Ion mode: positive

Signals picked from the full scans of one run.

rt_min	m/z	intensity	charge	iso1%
17.12	685.575	1.0e2	-	-
17.12	437.368	9.6e1	-	-
17.12	746.537	9.3e1	-	-
17.12	383.323	7.2e1	-	-
17.12	706.695	6.1e1	-	-
17.12	102.091	6.0e1	-	-
17.12	679.561	5.9e1	-	-
17.12	368.303	5.6e1	-	-
17.12	715.560	5.5e1	-	-
17.12	585.475	1.2e2	-	-
17.12	696.592	9.5e1	-	-
17.12	583.477	9.2e1	-	-
17.12	399.297	8.8e1	-	-
17.12	653.534	8.6e1	-	-
17.12	659.607	6.5e1	-	-
17.12	426.393	6.4e1	-	-
17.12	556.565	5.5e1	-	-
17.12	644.461	5.5e1	-	-
17.12	349.279	5.3e1	-	-
17.12	707.460	4.4e1	-	-
17.12	404.306	3.7e1	-	-
17.13	490.413	1.3e2	-	-
17.13	495.448	1.1e2	-	-
17.13	488.394	9.8e1	-	-
17.13	408.344	9.7e1	-	-
17.13	514.419	8.4e1	-	-
17.13	322.292	5.4e1	-	-
17.13	500.493	4.8e1	-	-
17.14	530.446	1.3e2	-	-
17.14	627.522	1.2e2	-	-
17.14	544.464	1.2e2	-	-
17.14	545.455	1.2e2	-	-
17.14	568.455	1.1e2	-	-
17.14	394.333	1.1e2	-	-
17.14	393.307	9.8e1	-	-
17.14	415.292	9.3e1	-	-
17.14	701.550	9.1e1	-	-
17.14	371.273	8.8e1	-	-
17.14	732.696	6.4e1	-	-
17.14	645.476	5.3e1	-	-
17.15	559.462	1.2e2	-	-
17.15	499.387	1.1e2	-	-
17.15	744.551	1.0e2	-	-
17.15	688.638	9.6e1	-	-
17.15	669.553	8.9e1	-	-
17.15	583.577	8.2e1	-	-
17.15	694.667	7.4e1	-	-
17.15	789.565	5.2e1	-	-
17.16	609.583	1.2e2	-	-
17.16	451.382	1.2e2	-	-
17.16	599.495	1.1e2	-	-
17.16	449.367	1.1e2	-	-
17.16	447.345	1.0e2	-	-
17.16	474.374	8.5e1	-	-
17.16	659.596	7.8e1	-	-
17.16	422.361	7.7e1	-	-
17.16	704.675	7.4e1	-	-
17.16	435.356	7.3e1	-	-
17.16	617.451	7.2e1	-	-
17.16	653.643	6.3e1	-	-
17.16	612.617	5.5e1	-	-
17.17	633.586	1.3e2	-	-
17.17	575.509	1.2e2	-	-
17.17	703.521	9.5e1	-	-
17.17	625.516	8.6e1	-	-
17.17	456.429	6.3e1	-	-
17.17	611.161	5.0e1	-	-
17.17	335.272	1.1e2	-	-
17.17	631.570	9.8e1	-	-
17.17	637.615	9.5e1	-	-
17.17	702.654	8.0e1	-	-
17.17	540.423	7.9e1	-	-
17.17	486.381	7.8e1	-	-
17.17	639.634	6.8e1	-	-
17.17	660.473	6.1e1	-	-
17.17	367.309	5.9e1	-	-
17.17	195.123	4.4e1	-	-
17.17	722.528	4.3e1	-	-
17.18	450.391	1.1e2	-	-
17.18	609.592	1.1e2	-	-
17.18	616.447	1.1e2	-	-
17.18	659.498	9.7e1	-	-
17.18	425.366	8.2e1	-	-
17.18	619.439	6.9e1	-	-
17.18	589.413	5.0e1	-	-
17.18	322.284	4.4e1	-	-
17.18	547.365	4.1e1	-	-
17.19	658.594	1.3e2	-	-
17.19	465.399	1.2e2	-	-
17.19	453.391	1.0e2	-	-
17.19	408.343	1.0e2	-	-
17.19	740.621	8.9e1	-	-
17.19	484.470	8.4e1	-	-
17.19	689.527	8.3e1	-	-
17.19	411.348	8.0e1	-	-
17.19	217.100	7.9e1	-	-
17.19	313.230	7.4e1	-	-
17.19	444.336	6.1e1	-	-
17.19	539.415	5.5e1	-	-
17.19	791.563	5.2e1	-	-
17.20	657.545	1.3e2	-	-
17.20	598.506	1.3e2	-	-
17.20	467.411	1.1e2	-	-
17.20	655.547	9.8e1	-	-
17.20	680.466	9.7e1	-	-
17.20	685.417	7.9e1	-	-
17.20	732.504	7.8e1	-	-
17.20	514.505	5.7e1	-	-
17.21	731.476	1.2e2	-	-
17.21	680.453	8.9e1	-	-
17.21	421.334	8.0e1	-	-
17.21	460.361	7.5e1	-	-
17.21	748.525	7.1e1	-	-
17.21	392.295	5.8e1	-	-
17.21	584.592	5.4e1	-	-
17.21	736.520	5.4e1	-	-
17.21	760.550	5.1e1	-	-
17.22	579.541	1.4e2	-	-
17.22	449.365	9.7e1	-	-
17.22	569.556	8.8e1	-	-
17.22	422.354	7.7e1	-	-
17.22	542.540	6.3e1	-	-
17.22	406.327	6.3e1	-	-
17.23	674.613	1.3e2	-	-
17.23	623.601	1.1e2	-	-
17.23	583.456	7.8e1	-	-
17.23	514.406	7.8e1	-	-
17.23	352.297	6.2e1	-	-
17.23	681.648	5.6e1	-	-
17.23	499.489	5.4e1	-	-
17.23	442.428	4.7e1	-	-
17.23	759.578	4.6e1	-	-
17.23	644.452	4.5e1	-	-
17.23	416.305	3.9e1	-	-
17.23	647.586	1.3e2	-	-
17.23	493.423	1.2e2	-	-
17.23	462.385	1.1e2	-	-
17.23	559.465	1.0e2	-	-
17.23	624.512	8.8e1	-	-
17.23	420.332	8.5e1	-	-
17.23	702.664	8.3e1	-	-
17.23	533.347	7.3e1	-	-
17.23	637.488	6.3e1	-	-
17.23	409.350	5.8e1	-	-
17.23	667.646	4.7e1	-	-
17.23	103.956	3.8e1	-	-
17.24	666.651	1.1e2	-	-
17.24	627.515	1.0e2	-	-
17.24	502.415	1.0e2	-	-
17.24	472.369	6.0e1	-	-
17.24	215.125	5.4e1	-	-
17.25	635.593	1.3e2	-	-
17.25	503.410	1.2e2	-	-
17.25	475.381	1.1e2	-	-
17.25	467.417	9.7e1	-	-
17.25	439.384	9.6e1	-	-
17.25	429.307	9.5e1	-	-
17.25	501.393	8.8e1	-	-
17.25	672.509	6.2e1	-	-
17.25	402.280	5.6e1	-	-
17.25	556.559	4.9e1	-	-
17.26	617.543	1.2e2	-	-
17.26	479.413	1.2e2	-	-
17.26	596.481	9.0e1	-	-
17.26	744.551	7.9e1	-	-
17.26	677.638	7.6e1	-	-
17.26	705.497	7.2e1	-	-
17.26	706.685	6.6e1	-	-
17.26	703.658	5.5e1	-	-
17.26	511.373	4.8e1	-	-
17.26	182.189	4.8e1	-	-
17.26	416.291	4.5e1	-	-
17.26	355.281	4.5e1	-	-
17.27	493.430	1.2e2	-	-
17.27	498.488	1.1e2	-	-
17.27	436.377	8.9e1	-	-
17.27	497.461	8.4e1	-	-
17.27	569.452	8.1e1	-	-
17.27	570.574	6.8e1	-	-
17.27	625.619	6.7e1	-	-
17.27	554.423	6.7e1	-	-
17.27	694.678	6.5e1	-	-
17.27	675.525	6.2e1	-	-
17.27	434.358	6.2e1	-	-
17.27	612.618	5.9e1	-	-
17.27	653.655	5.3e1	-	-
17.28	668.581	1.2e2	-	-
17.28	609.580	1.2e2	-	-
17.28	678.655	1.2e2	-	-
17.28	746.544	1.1e2	-	-
17.28	405.307	9.3e1	-	-
17.28	577.382	5.5e1	-	-
17.28	788.580	4.7e1	-	-
17.28	418.321	3.8e1	-	-
17.28	568.448	8.7e1	-	-
17.28	707.484	6.8e1	-	-
17.28	426.392	6.8e1	-	-
17.28	528.523	5.9e1	-	-
17.28	701.194	5.1e1	-	-
17.28	472.359	5.0e1	-	-
